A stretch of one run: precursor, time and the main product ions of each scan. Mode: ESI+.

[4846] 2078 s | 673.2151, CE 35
strong (>30%): 518.928

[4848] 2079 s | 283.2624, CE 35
strong (>30%): 177.101 242.149 247.220 265.289
medium (5-30%): 133.141 135.165 137.135 153.007 154.182 220.277 224.957 237.207 251.229 266.189 267.075
weak (<5%): 155.018

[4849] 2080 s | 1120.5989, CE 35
strong (>30%): 792.445 974.836
medium (5-30%): 952.849 989.943

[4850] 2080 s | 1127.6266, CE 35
strong (>30%): 448.715 1092.531
medium (5-30%): 507.689

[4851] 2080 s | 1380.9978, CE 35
strong (>30%): 784.939 848.313 1105.882

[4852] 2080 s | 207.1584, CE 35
strong (>30%): 132.933 150.985
medium (5-30%): 88.905 144.957 161.150 165.935 189.014
weak (<5%): 110.891 119.063 122.973 177.079 184.055 186.132

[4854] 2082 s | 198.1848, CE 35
strong (>30%): 79.109 81.093 82.999 92.983 95.023 97.109 111.049 121.091 156.937
medium (5-30%): 66.916 72.033 88.048 94.094 106.901 108.967 110.059 124.923 127.976 135.108 139.073 156.123 163.057

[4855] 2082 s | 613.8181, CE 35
strong (>30%): 339.197 564.666 596.411
medium (5-30%): 516.810 570.596

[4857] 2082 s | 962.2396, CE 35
strong (>30%): 583.634
medium (5-30%): 660.160

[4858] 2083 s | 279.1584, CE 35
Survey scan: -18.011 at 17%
strong (>30%): 148.945 261.268
medium (5-30%): 167.008 175.097 209.229 243.144
weak (<5%): 168.926

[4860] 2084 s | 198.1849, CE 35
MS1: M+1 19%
strong (>30%): 82.927 94.964 96.894 106.912 114.098 121.076 128.010 156.881 180.053
medium (5-30%): 69.026 78.992 81.039 85.040 92.940 99.962 111.038 125.051 135.135 138.019 138.969 142.054 170.184

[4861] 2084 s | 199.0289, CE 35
strong (>30%): 157.867
medium (5-30%): 82.975 97.037 106.858 111.042 114.126 121.051 124.990 127.961 181.074
weak (<5%): 68.886 72.017 76.906 81.015 81.983 84.920 95.091 100.036 135.019 153.085 163.058 164.020

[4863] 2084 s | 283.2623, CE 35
strong (>30%): 265.201
medium (5-30%): 149.093 177.114 195.053 205.085 239.106 241.223 242.170 247.217
weak (<5%): 81.060 93.024 94.935 120.836 133.042 141.004 181.108 199.109 221.071 225.202 236.959 255.163 265.844

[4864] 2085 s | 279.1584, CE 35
strong (>30%): 204.891
medium (5-30%): 148.993 167.017 204.134 235.078 261.264
weak (<5%): 120.974 131.029 162.003 189.230 201.240 214.931 216.129 221.085 233.283 236.102 237.929 251.076 262.214 270.168

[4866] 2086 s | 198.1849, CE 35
strong (>30%): 80.981 82.897 97.057 110.978 121.084 123.131 152.887 157.203
medium (5-30%): 104.101 106.966 125.033 139.004 168.153 179.870

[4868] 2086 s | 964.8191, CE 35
strong (>30%): 776.772 884.854 905.512 929.425 946.427 947.292

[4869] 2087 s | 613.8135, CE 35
strong (>30%): 283.039 351.234 371.402 432.983 570.854 595.420 596.262

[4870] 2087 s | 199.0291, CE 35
strong (>30%): 157.928
medium (5-30%): 68.994 111.013 113.913 121.070 162.998 179.904 181.033

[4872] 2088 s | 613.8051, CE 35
strong (>30%): 506.037 520.957 553.827 565.737 596.333 604.192
medium (5-30%): 389.998

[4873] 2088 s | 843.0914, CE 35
strong (>30%): 399.598 696.686

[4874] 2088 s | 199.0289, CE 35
strong (>30%): 157.996 181.018
medium (5-30%): 80.961 83.008 84.084 86.112 97.098 97.858 99.940 106.927 111.065 114.101 120.966 138.874 157.069 162.845
weak (<5%): 68.946 108.094 128.089 135.001 171.076 180.111

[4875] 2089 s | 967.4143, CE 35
strong (>30%): 329.447 848.844
medium (5-30%): 964.828

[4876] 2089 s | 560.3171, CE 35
strong (>30%): 459.100 470.344 531.619 542.374
medium (5-30%): 469.095 521.658 552.745

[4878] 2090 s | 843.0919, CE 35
strong (>30%): 671.128 772.909 824.535

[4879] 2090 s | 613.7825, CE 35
strong (>30%): 421.363 458.223

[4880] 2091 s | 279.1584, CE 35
strong (>30%): 204.943
medium (5-30%): 117.056 148.972 155.015 167.107 203.966 261.230
weak (<5%): 105.029 219.181 233.144 251.168

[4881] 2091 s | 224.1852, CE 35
strong (>30%): 182.882 207.234
medium (5-30%): 181.812 201.057

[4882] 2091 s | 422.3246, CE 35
strong (>30%): 391.127
medium (5-30%): 127.033 256.952 285.228 404.682

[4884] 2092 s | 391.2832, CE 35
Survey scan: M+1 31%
strong (>30%): 148.939 149.968 166.822 279.921 349.064
medium (5-30%): 167.875 279.251 287.307 347.069 373.978 374.739

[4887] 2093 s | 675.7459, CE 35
strong (>30%): 595.286 644.261
medium (5-30%): 648.882

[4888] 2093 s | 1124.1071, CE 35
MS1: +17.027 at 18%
strong (>30%): 1051.212 1092.515
medium (5-30%): 553.942 891.052

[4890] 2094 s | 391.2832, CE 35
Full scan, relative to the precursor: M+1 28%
strong (>30%): 149.010 149.996 166.900 279.258 280.061
medium (5-30%): 167.933 197.891 235.122 242.217 258.911 350.325 351.019 361.334
weak (<5%): 175.010 216.939 263.059

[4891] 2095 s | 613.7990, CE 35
strong (>30%): 254.165 415.026 455.401 483.498 566.893 604.146
medium (5-30%): 300.696

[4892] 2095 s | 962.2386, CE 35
strong (>30%): 306.672 654.291
medium (5-30%): 945.253

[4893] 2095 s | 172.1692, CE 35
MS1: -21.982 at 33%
strong (>30%): 130.989
medium (5-30%): 88.396 153.943 161.953
weak (<5%): 155.284

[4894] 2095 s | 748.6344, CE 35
strong (>30%): 412.167 665.831
medium (5-30%): 626.123 730.050

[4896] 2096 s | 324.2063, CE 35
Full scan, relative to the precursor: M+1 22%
strong (>30%): 268.186
weak (<5%): 212.112

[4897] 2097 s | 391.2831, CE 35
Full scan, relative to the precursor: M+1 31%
strong (>30%): 149.117 166.886 280.034 297.954 325.068 329.410
medium (5-30%): 167.816 307.043

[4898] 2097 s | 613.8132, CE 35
strong (>30%): 587.705
medium (5-30%): 548.867

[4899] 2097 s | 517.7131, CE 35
strong (>30%): 177.027 456.381
medium (5-30%): 500.357

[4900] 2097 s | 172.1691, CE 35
strong (>30%): 151.022 154.007 155.021
medium (5-30%): 121.078

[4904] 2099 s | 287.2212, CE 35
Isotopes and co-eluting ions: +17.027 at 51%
strong (>30%): 269.246
medium (5-30%): 110.871 124.884 156.079 186.873 197.870 199.124 201.126 215.120 225.198 229.173 241.988 243.080 245.230 246.112 251.061 264.971 271.049
weak (<5%): 163.030 175.929 228.125 248.785

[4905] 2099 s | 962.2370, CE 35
strong (>30%): 754.058 916.712

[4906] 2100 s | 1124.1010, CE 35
strong (>30%): 990.070 992.107 1110.988
medium (5-30%): 892.352 991.115

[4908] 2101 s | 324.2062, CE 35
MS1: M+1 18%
strong (>30%): 268.164
weak (<5%): 212.119

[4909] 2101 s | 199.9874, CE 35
strong (>30%): 158.913

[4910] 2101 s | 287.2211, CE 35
strong (>30%): 269.165
medium (5-30%): 94.897 147.038 149.104 163.203 199.096 210.810 213.124 222.852 224.884 233.091 246.085 251.140 259.307 270.055
weak (<5%): 145.031 171.222 183.001 193.053 226.132 244.908 255.026

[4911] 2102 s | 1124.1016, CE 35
strong (>30%): 329.012 498.319

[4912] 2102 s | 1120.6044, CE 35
strong (>30%): 990.152
medium (5-30%): 1090.220

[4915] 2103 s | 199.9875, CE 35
strong (>30%): 158.921
weak (<5%): 82.932 111.016 180.967 182.095 183.039

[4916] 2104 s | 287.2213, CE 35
strong (>30%): 124.928 175.053 225.036 259.894 269.215
medium (5-30%): 211.023 223.165

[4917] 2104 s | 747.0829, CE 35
strong (>30%): 424.926 729.949

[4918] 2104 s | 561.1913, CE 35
strong (>30%): 284.059 304.294 404.487 525.352
medium (5-30%): 217.190

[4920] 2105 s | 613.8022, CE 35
strong (>30%): 404.406 592.416 595.599 604.104
medium (5-30%): 258.073 383.303 435.891 455.006 566.973 568.285 605.141

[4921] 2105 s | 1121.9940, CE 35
strong (>30%): 990.136 1121.986
medium (5-30%): 646.441 766.073 778.142 859.252 877.955 879.267 890.189 991.232
weak (<5%): 666.202 678.567 679.184 779.081 790.225 858.097 866.363 873.718 938.313 970.271 1076.090 1104.911

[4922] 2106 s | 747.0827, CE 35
strong (>30%): 455.107 548.104 715.527 731.575

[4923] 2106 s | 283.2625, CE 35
strong (>30%): 265.271
medium (5-30%): 108.949 134.995 137.040 176.931 242.209
weak (<5%): 89.041 98.921 106.977 149.026 156.081 162.878 172.047 185.200 195.246 235.998 267.047

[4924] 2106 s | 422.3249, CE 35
strong (>30%): 262.958 346.059 391.150 405.082 418.365
medium (5-30%): 376.018

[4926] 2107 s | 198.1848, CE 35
strong (>30%): 69.022 82.915 95.056 96.988 106.884 121.055 156.950 180.087
medium (5-30%): 70.080 72.001 86.016 92.886 95.957 99.007 111.043 114.115 124.919 128.004 135.032 139.128 141.006 155.866

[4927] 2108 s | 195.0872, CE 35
strong (>30%): 138.006
medium (5-30%): 88.940 133.119 153.911
weak (<5%): 110.105 123.983 150.979 167.006 176.834

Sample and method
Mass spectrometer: LTQ-FT (Thermo Fisher Scientific)
Run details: blank injection
Study: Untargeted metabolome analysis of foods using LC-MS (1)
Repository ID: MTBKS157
